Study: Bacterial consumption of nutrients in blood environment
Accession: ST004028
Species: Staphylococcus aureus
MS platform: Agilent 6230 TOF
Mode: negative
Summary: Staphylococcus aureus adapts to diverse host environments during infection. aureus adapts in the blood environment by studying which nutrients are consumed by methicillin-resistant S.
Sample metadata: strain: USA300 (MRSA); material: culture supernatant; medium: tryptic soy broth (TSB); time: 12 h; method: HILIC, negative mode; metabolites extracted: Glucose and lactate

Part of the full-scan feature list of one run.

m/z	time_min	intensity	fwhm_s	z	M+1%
415.077	1.96	5.5e3	6	-	-
644.165	1.96	5.4e3	8	-	-
1125.340	1.97	4.5e4	8	1	45
517.133	1.97	2.2e4	10	1	31
889.069	1.97	1.5e4	11	1	27
1027.363	1.97	1.4e4	8	1	52
329.011	1.97	1.3e4	10	-	-
445.155	1.97	1.3e4	6	-	-
395.128	1.97	1.2e4	11	-	-
251.044	1.97	8.7e3	7	-	-
590.178	1.97	6.1e3	7	-	-
791.093	1.97	5.9e3	7	-	-
735.225	1.97	5.7e3	56	-	-
389.067	1.97	5.7e3	6	-	-
282.961	1.99	2.8e4	12	-	-
987.046	1.99	2.2e4	14	1	30
184.984	1.99	1.2e4	9	-	-
154.971	1.99	8.1e3	16	-	-
669.270	1.99	8.0e3	6	-	-
212.910	2.01	1.3e4	18	-	-
404.988	2.01	5.5e3	9	-	-
225.063	2.01	5.3e3	9	-	-
187.000	2.02	3.5e4	47	-	-
747.129	2.02	3.2e4	12	1	23
527.173	2.02	2.0e4	14	1	26
1085.023	2.02	1.7e4	15	1	34
891.386	2.02	1.0e4	13	1	49
368.086	2.02	8.1e3	14	-	-
431.139	2.02	7.5e3	9	-	-
965.064	2.04	1.9e4	12	-	-
380.939	2.04	9.2e3	12	-	-
666.234	2.06	5.2e3	12	-	-
442.086	2.07	3.0e4	17	-	-
530.980	2.07	2.0e4	14	-	-
466.063	2.07	1.1e4	11	1	19
725.240	2.07	1.1e4	18	-	-
1183.002	2.07	6.6e3	13	1	34
453.137	2.09	3.2e4	12	1	22
413.025	2.09	1.7e4	9	-	-
606.975	2.09	9.4e3	12	-	-
628.956	2.11	3.8e4	13	1	11
582.183	2.11	1.8e4	22	-	-
250.971	2.12	1.7e4	14	-	-
469.100	2.12	1.0e4	14	-	-
846.893	2.12	7.4e3	12	-	-
726.934	2.12	6.8e3	10	-	-
748.916	2.12	6.0e3	13	-	-
566.221	2.14	9.8e3	13	1	31
152.995	2.14	8.1e3	15	-	-
571.129	2.16	1.3e4	23	-	-
392.903	2.22	2.9e4	33	-	-
608.835	2.22	2.6e4	31	-	-
768.018	2.22	2.3e4	12	-	-
586.853	2.22	2.1e4	27	-	-
568.170	2.22	7.1e3	22	-	-
887.977	2.22	6.5e3	14	-	-
583.185	2.22	5.7e3	19	-	-
783.066	2.22	5.6e3	13	-	-
483.147	2.24	1.4e4	22	-	-
670.041	2.24	1.4e4	14	-	-
648.060	2.24	9.7e3	14	-	-
632.790	2.24	9.6e3	30	-	-
865.995	2.24	5.5e3	12	-	-
467.154	2.26	2.7e4	14	1	24
565.131	2.26	1.8e4	15	1	21
452.047	2.26	1.5e4	16	-	-
788.192	2.26	1.5e4	11	1	30
908.150	2.27	2.9e4	10	1	32
810.172	2.27	1.8e4	11	1	31
513.157	2.27	1.8e4	16	1	29
421.005	2.27	1.8e4	21	1	17
1006.126	2.27	1.4e4	10	1	33
1126.084	2.27	1.0e4	10	1	31
611.799	2.27	7.9e3	33	-	-
391.904	2.27	7.6e3	32	-	-
354.124	2.27	7.0e3	15	-	-
985.956	2.27	5.7e3	15	-	-
1028.099	2.27	5.4e3	13	1	40
494.256	2.29	7.3e3	7	-	-
624.192	2.32	1.4e4	20	1	35
496.073	2.32	1.1e4	13	-	-
398.094	2.32	9.5e3	22	1	23
612.800	2.32	9.5e3	32	-	-
839.091	2.32	8.7e3	14	1	41
596.191	2.32	6.0e3	17	-	-
621.157	2.34	3.2e4	12	1	34
689.126	2.34	1.4e4	9	-	-
514.829	2.34	1.2e4	35	-	-
537.099	2.34	8.5e3	11	-	-
741.117	2.34	8.4e3	12	1	34
523.180	2.36	2.6e4	14	1	46
711.105	2.36	2.4e4	11	1	27
907.059	2.36	1.6e4	10	-	-
395.190	2.36	8.2e3	12	1	30
809.081	2.37	4.7e4	10	1	25
608.196	2.37	1.3e4	9	1	33
62.965	2.37	8.8e3	41	-	-
929.040	2.37	8.4e3	11	-	-
1124.995	2.37	8.1e3	11	-	-
733.147	2.39	1.4e4	15	1	31
1027.016	2.39	1.2e4	12	-	-
439.122	2.39	7.3e3	14	-	-
496.862	2.39	5.9e3	32	-	-
308.939	2.39	5.9e3	42	-	-
851.210	2.41	5.8e3	19	-	-
819.424	2.42	4.6e4	14	1	48
195.950	2.42	1.8e4	39	-	-
1135.337	2.42	1.4e4	13	1	52
635.170	2.42	1.2e4	28	1	37
98.973	2.42	1.1e4	78	-	-
1015.378	2.42	8.8e3	13	-	-
845.214	2.42	5.3e3	14	-	-
1037.360	2.44	7.9e3	13	-	-
924.749	2.44	5.3e3	23	-	-
651.096	2.46	7.9e3	34	-	-
318.886	2.46	7.4e3	35	-	-
649.259	2.47	3.5e4	14	-	-
453.137	2.47	2.0e4	13	-	-
971.169	2.47	1.9e4	20	1	38
873.192	2.47	1.8e4	20	-	-
510.160	2.47	1.6e4	24	-	-
482.058	2.47	1.6e4	24	-	-
583.198	2.47	1.3e4	21	-	-
551.116	2.47	1.2e4	13	1	24
144.974	2.47	1.1e4	27	-	-
543.134	2.47	9.9e3	18	1	30
766.792	2.47	6.0e3	26	-	-
584.193	2.47	5.9e3	16	1	39
1069.147	2.47	5.7e3	20	1	48
747.236	2.49	2.7e4	14	1	35
384.080	2.49	1.7e4	27	1	17
655.238	2.49	1.5e4	12	-	-
1091.126	2.49	6.1e3	17	-	-
551.282	2.49	5.3e3	15	1	40
668.815	2.51	1.7e4	21	-	-
717.803	2.51	1.1e4	26	-	-
468.044	2.51	6.3e3	27	-	-
335.960	2.52	2.6e4	23	1	17
826.771	2.52	1.7e4	31	-	-
512.070	2.52	1.2e4	18	-	-
650.262	2.52	1.1e4	15	1	29
965.172	2.52	1.1e4	12	-	-
652.222	2.52	1.0e4	13	1	49
867.195	2.52	1.0e4	13	1	34
730.785	2.52	5.8e3	33	-	-
454.140	2.52	5.5e3	9	-	-
672.178	2.52	5.2e3	21	-	-
1115.949	2.54	2.2e4	30	1	28
432.856	2.54	1.1e4	30	-	-
619.827	2.54	1.1e4	17	-	-
874.197	2.54	6.4e3	23	1	33
334.879	2.56	1.7e4	30	-	-
234.030	2.56	1.5e4	59	-	-
946.728	2.56	8.0e3	17	-	-
159.964	2.57	3.3e4	51	-	-
655.967	2.57	1.9e4	15	1	17
414.873	2.57	1.2e4	37	-	-
226.862	2.57	8.7e3	23	-	-
777.784	2.57	7.7e3	16	-	-
873.902	2.57	7.4e3	13	-	-
238.917	2.57	6.0e3	24	-	-
235.947	2.57	5.2e3	14	-	-
1017.971	2.59	3.4e4	36	1	25
414.091	2.59	3.0e4	19	-	-
536.008	2.59	1.9e4	15	-	-
437.175	2.59	1.6e4	24	-	-
679.806	2.59	1.0e4	13	-	-
224.865	2.61	4.5e4	22	-	-
638.207	2.61	2.7e4	15	1	36
352.889	2.61	1.6e4	31	-	-
848.753	2.61	1.5e4	21	-	-
1057.949	2.61	9.2e3	5	-	-
334.924	2.61	7.1e3	14	-	-
775.926	2.61	6.5e3	14	-	-
429.033	2.61	6.4e3	11	-	-
363.123	2.61	6.2e3	10	-	-
1071.417	2.61	5.4e3	23	1	57
294.870	2.62	1.2e4	16	-	-
856.149	2.62	5.6e3	11	-	-
364.943	2.64	3.3e4	31	-	-
1038.001	2.64	7.6e3	49	-	-
415.093	2.64	5.4e3	16	-	-
314.904	2.66	4.4e4	59	-	-
409.144	2.66	4.0e4	18	1	23
423.160	2.66	3.7e4	19	-	-
266.967	2.66	3.5e4	24	-	-
1056.966	2.66	3.4e4	28	-	-
166.971	2.66	2.6e4	40	-	-
685.244	2.66	2.4e4	12	1	36
750.776	2.66	2.1e4	27	-	-
1158.987	2.66	1.8e4	36	1	33
268.988	2.66	1.7e4	21	-	-
439.040	2.66	1.4e4	13	-	-
242.076	2.66	1.4e4	16	-	-
557.990	2.66	1.2e4	17	-	-
421.012	2.66	9.5e3	13	-	-
291.047	2.66	8.8e3	12	-	-
365.048	2.66	8.2e3	15	-	-
603.073	2.66	6.6e3	18	-	-
985.898	2.66	6.6e3	13	-	-
